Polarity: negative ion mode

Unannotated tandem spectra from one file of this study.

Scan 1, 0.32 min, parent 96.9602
78.9591,450|96.9603,999

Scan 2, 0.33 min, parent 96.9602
78.9590,631|96.9602,999

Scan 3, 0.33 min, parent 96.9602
78.9591,999|96.9602,706

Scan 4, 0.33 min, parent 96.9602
78.9591,905|96.9603,999

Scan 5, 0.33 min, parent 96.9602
78.9591,590|96.9603,999

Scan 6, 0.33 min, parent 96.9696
78.9591,999|96.9696,573

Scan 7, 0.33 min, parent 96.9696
78.9590,999|96.9695,544

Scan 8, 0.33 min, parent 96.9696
78.9590,626|96.9696,999

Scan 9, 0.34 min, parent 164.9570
78.9591,105|96.9606,212|96.9699,999|164.9581,106

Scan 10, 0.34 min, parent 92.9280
92.9280,999

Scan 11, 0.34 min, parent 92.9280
92.9281,999|93.0098,78|93.0207,583

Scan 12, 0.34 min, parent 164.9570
78.9591,480|96.9604,257|96.9697,999

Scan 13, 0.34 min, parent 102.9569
44.9982,160|102.9569,999

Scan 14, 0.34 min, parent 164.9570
78.9590,475|96.9604,247|96.9696,999|136.9399,21

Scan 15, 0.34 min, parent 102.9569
44.9982,999|102.9569,650

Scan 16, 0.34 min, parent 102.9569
44.9982,204|102.9569,999

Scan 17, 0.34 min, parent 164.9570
78.9591,101|96.9607,175|96.9697,999|164.9580,90

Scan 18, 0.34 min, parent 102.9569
44.9982,162|102.9568,999

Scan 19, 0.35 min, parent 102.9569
44.9982,999|102.9568,621

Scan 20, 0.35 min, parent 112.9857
41.9986,38|44.9982,999|85.0295,24|112.9858,44

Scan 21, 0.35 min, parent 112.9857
41.9985,105|44.9982,999|112.9860,161

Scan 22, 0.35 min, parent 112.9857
41.9986,75|44.9982,999

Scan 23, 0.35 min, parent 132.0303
128.0354,51|132.0303,999

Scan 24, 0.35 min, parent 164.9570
78.9590,99|96.9606,254|96.9699,999|164.9582,87

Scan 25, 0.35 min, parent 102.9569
44.9982,145|102.9568,999

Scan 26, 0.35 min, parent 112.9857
102.9569,367|104.9539,113|112.9857,999

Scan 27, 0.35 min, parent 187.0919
128.0354,15|132.0303,318|133.0336,14|135.0299,14|187.0919,999

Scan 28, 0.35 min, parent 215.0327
78.9590,226|94.9251,243|202.0788,340|215.0329,999

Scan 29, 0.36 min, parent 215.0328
78.9590,977|94.9250,576|202.0788,999

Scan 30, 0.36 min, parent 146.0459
146.0459,999

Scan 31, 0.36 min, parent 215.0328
94.9251,348|202.0788,562|215.0328,999

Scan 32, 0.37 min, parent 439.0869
78.9589,70|96.9603,137|96.9695,999|202.0788,48|439.0850,355

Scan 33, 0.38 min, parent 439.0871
78.9590,310|96.9602,353|96.9696,999|202.0788,80

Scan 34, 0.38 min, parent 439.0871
78.9591,333|96.9604,610|96.9698,999|202.0788,106

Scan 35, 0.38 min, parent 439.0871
78.9590,308|96.9603,626|96.9697,999|202.0788,115

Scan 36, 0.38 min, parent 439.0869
78.9591,80|96.9604,213|96.9697,999|202.0788,55|439.0859,360

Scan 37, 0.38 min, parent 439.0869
78.9590,76|96.9603,480|96.9696,999|202.0788,87|439.0853,422

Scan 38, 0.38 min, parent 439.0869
78.9590,76|96.9603,608|96.9696,999|202.0788,113|439.0853,401

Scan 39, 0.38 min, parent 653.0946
111.0089,259|191.0199,999|202.0788,87|310.9785,885

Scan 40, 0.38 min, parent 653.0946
111.0089,244|191.0198,999|202.0788,121|310.9783,783

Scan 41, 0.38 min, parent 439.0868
439.0869,999

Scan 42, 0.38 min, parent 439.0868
78.9590,73|96.9603,142|96.9696,999|202.0788,69|439.0852,334

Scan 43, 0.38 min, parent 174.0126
173.0092,999|174.0125,78

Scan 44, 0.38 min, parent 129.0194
85.0295,999|129.0195,363

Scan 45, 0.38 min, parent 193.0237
111.0089,69|173.0092,42|191.0199,999

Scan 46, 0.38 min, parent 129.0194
85.0295,999|129.0194,151

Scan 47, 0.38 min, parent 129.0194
85.0296,999|129.0196,163

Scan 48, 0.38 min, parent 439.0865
78.9590,80|96.9603,537|96.9696,999|202.0788,96|439.0854,372

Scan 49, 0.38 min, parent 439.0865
78.9590,76|96.9602,521|96.9696,999|202.0788,76|439.0851,335

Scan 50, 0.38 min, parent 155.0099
111.0201,999|155.0107,145

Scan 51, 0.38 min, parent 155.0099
111.0200,999|155.0097,138

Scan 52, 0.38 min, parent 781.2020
96.9603,99|96.9696,587|202.0788,87|439.0852,999

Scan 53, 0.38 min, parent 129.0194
85.0295,999|129.0194,347

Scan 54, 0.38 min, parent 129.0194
85.0296,999|129.0195,385

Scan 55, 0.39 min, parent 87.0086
85.0294,697|87.0086,999

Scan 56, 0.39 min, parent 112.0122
111.0089,999|112.0122,63

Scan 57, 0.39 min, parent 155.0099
155.0100,999

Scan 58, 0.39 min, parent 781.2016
96.9604,156|96.9696,999|202.0788,125|439.0855,409

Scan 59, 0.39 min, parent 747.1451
111.0088,236|191.0196,657|202.0788,414|405.0271,999

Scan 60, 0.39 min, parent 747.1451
191.0196,804|405.0263,999
